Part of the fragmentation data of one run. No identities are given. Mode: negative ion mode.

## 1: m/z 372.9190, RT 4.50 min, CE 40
59.0140, 100
138.9475, 13
158.8875, 13
236.9744, 16
312.7530, 14

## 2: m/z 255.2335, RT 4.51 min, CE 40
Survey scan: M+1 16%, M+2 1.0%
63.8076, 1
255.2336, 100

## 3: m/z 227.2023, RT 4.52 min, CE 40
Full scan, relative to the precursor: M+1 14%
129.9094, 5
227.2023, 100

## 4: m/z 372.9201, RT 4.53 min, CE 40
59.0140, 100
174.9348, 26
193.9633, 21
308.8990, 17

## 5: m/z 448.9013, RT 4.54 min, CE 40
77.9973, 54
149.1287, 78
256.2928, 74
302.2960, 80
346.8690, 100

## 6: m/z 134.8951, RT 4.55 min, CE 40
50.9503, 1
99.9261, 6
134.8951, 100

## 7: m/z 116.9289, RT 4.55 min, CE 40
99.9261, 34
100.9262, 1
116.9288, 100

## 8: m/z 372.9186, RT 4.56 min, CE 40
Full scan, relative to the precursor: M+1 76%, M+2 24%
59.0141, 100
74.0451, 14
155.2038, 17
183.8381, 16
236.9723, 26

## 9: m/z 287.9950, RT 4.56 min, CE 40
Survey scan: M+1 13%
55.3245, 8
56.9879, 8
59.0141, 100
136.6245, 9
153.1465, 10
182.2575, 8

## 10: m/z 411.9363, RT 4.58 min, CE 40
59.0141, 100
158.0763, 12
221.9363, 13
235.9742, 50
292.7409, 13

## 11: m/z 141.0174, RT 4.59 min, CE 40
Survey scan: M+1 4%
54.9199, 12
59.0141, 100
60.1760, 10
63.7948, 10

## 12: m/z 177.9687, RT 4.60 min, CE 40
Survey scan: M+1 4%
59.0140, 100
90.9240, 3

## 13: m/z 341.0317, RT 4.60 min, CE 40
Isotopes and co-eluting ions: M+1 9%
94.8678, 65
214.2291, 61
299.0211, 100

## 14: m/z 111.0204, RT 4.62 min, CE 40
108.8871, 40
111.0205, 100

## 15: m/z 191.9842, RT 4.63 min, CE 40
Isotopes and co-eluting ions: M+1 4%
59.0140, 100
107.9265, 7

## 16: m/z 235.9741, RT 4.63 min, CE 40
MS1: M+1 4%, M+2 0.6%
59.0140, 100
191.9846, 8
235.9741, 5

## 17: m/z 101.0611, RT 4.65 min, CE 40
99.9260, 48
100.9264, 36
100.9339, 17
101.0611, 100

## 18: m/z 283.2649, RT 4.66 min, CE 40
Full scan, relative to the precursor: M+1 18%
70.8152, 1
283.2649, 100

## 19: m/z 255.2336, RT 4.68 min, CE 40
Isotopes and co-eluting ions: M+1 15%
255.1678, 1
255.2337, 100
255.3170, 1

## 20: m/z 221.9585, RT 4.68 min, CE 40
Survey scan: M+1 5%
59.0140, 100
74.9942, 7
151.9526, 9
177.9684, 52

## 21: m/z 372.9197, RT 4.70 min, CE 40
59.0139, 100
60.0171, 24
95.9399, 16
174.9349, 23
235.2640, 19
236.9707, 16
254.9297, 18

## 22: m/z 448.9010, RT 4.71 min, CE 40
56.9000, 75
287.2610, 91
302.2914, 96
391.7371, 100

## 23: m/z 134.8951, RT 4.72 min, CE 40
99.9261, 5
134.8951, 100

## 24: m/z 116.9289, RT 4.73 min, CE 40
99.9261, 34
100.9262, 2
116.9288, 100

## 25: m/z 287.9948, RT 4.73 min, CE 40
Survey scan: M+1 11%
57.8610, 7
59.0140, 100
61.4172, 7
62.2204, 7
89.1386, 7
153.6518, 7
160.9046, 7
170.8135, 8
207.5776, 8

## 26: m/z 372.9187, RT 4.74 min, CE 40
59.0139, 100
128.0387, 20
174.9344, 22
236.9729, 33
316.0672, 21
345.1812, 19

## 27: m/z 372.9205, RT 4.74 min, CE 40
59.0139, 100
106.9271, 20
107.1338, 22
115.9208, 35
174.9334, 30
236.9705, 28

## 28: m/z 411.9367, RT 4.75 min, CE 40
59.0141, 100
61.0824, 13
127.9667, 14
186.0573, 15
234.9730, 17
235.9736, 68
302.2890, 27

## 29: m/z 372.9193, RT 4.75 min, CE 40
59.0140, 100
115.9207, 19
174.9360, 20
236.9749, 18
310.0333, 19
310.1023, 17

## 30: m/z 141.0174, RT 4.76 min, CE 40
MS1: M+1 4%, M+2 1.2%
53.1426, 10
54.3739, 10
59.0141, 100
103.2577, 10

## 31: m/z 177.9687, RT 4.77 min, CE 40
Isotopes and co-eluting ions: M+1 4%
59.0140, 100
90.9239, 4
151.9532, 3

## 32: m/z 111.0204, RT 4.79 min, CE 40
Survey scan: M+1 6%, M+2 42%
111.0091, 37
111.0201, 100
111.0457, 64

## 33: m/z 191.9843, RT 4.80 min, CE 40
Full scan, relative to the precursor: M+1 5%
59.0140, 100
107.9265, 8

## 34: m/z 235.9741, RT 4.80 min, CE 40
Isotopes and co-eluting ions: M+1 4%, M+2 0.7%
59.0140, 100
191.9845, 8
235.9740, 5

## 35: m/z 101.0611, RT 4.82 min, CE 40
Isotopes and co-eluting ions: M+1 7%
57.0349, 4
101.0611, 100

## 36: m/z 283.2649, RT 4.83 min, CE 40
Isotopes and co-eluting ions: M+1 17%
283.1725, 1
283.2650, 100
283.3390, 1

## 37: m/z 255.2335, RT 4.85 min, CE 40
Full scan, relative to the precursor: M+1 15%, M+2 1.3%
255.1539, 1
255.1676, 1
255.2337, 100
255.2970, 1

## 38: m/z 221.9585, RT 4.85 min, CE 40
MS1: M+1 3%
59.0140, 100
90.9239, 9
151.1313, 6
177.9684, 62

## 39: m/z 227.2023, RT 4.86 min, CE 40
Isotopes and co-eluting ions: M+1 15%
120.1398, 5
227.2020, 100

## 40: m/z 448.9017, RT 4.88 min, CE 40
56.2297, 91
70.0041, 99
78.1904, 96
119.6543, 94
305.3275, 93
331.3788, 100

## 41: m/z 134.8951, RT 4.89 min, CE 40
88.0512, 1
99.9262, 5
134.8951, 100

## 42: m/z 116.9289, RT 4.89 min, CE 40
99.9261, 34
100.9261, 2
116.9288, 100

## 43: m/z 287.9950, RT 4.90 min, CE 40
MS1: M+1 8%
53.0490, 8
59.0140, 100
83.0184, 9
86.9031, 10
220.9320, 9

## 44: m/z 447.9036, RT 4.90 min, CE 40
80.0009, 80
118.8907, 87
149.1485, 84
221.1143, 89
301.8789, 100

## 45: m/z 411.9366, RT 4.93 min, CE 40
59.0140, 100
61.9666, 12
101.1397, 16
170.9214, 12
172.9528, 14
185.9562, 12
233.8680, 12
234.9761, 21
235.9737, 71
251.0340, 13
302.2934, 26
368.9125, 15

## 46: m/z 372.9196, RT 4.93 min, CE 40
59.0141, 100
115.9209, 15
149.1367, 14
163.0858, 14

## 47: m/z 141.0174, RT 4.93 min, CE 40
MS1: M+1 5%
59.0140, 100
95.8180, 9

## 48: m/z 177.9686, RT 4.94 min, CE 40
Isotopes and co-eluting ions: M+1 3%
59.0140, 100
90.9239, 4

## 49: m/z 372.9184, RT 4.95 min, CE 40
59.0140, 100
115.9213, 20
158.0595, 19
236.9735, 30

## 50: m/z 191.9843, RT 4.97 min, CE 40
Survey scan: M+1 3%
59.0140, 100
107.9267, 7

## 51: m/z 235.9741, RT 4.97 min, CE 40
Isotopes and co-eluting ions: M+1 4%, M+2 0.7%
59.0140, 100
191.9847, 9
208.9509, 3
235.9743, 5

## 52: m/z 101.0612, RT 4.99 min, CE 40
69.9135, 4
101.0611, 100

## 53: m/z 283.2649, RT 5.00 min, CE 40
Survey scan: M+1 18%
151.0265, 1
283.2649, 100

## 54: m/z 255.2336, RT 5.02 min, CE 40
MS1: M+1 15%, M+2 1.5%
255.1706, 1
255.2337, 100
255.3126, 1

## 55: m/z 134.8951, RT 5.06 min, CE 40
87.8954, 1
99.9262, 6
134.8950, 100

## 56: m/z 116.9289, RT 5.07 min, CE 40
99.9261, 35
100.9262, 2
116.9288, 100

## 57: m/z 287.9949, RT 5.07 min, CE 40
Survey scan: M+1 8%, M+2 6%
51.8370, 9
54.4984, 9
57.8588, 10
59.0140, 100
61.1432, 10
75.7764, 12
80.8322, 9
82.4952, 9
85.4542, 10
227.9731, 10

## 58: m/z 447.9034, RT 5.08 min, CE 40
56.9183, 90
115.1578, 93
146.9189, 100
261.3038, 85
334.3389, 84

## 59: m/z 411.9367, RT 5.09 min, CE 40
59.0140, 100
99.9268, 11
234.9757, 13
235.9743, 44
302.3041, 12
331.8049, 12

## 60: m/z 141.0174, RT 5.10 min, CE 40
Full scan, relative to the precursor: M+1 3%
59.0140, 100
98.9362, 9
106.9269, 9

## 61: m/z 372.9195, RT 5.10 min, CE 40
59.0140, 100
73.0524, 12
236.9739, 24
302.2758, 17
340.8095, 18

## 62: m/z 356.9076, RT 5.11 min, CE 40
59.0140, 100
85.9704, 40
99.0304, 40
135.9585, 75
224.2284, 42
328.9120, 49

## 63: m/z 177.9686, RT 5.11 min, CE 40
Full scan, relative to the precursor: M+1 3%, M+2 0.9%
59.0140, 100
90.9238, 4

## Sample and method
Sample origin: Mus musculus
MS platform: Thermo Q Exactive HF hybrid Orbitrap
Genotype: wild type
Strain: FVB129 (wild-type control for FMR1)
Material: anterior cingulate cortex
Sample: treatment: WT; sample source: Anterior Cingulate Cortex; chromatography: Reversed phase; Thermo Hypersil GOLD aQ (100 x 2.1mm,1.9um)
Data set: Metabolic analysis of Anterior Cingulate Cortex in two Autism Spectrum Disorder mouse models
Accession: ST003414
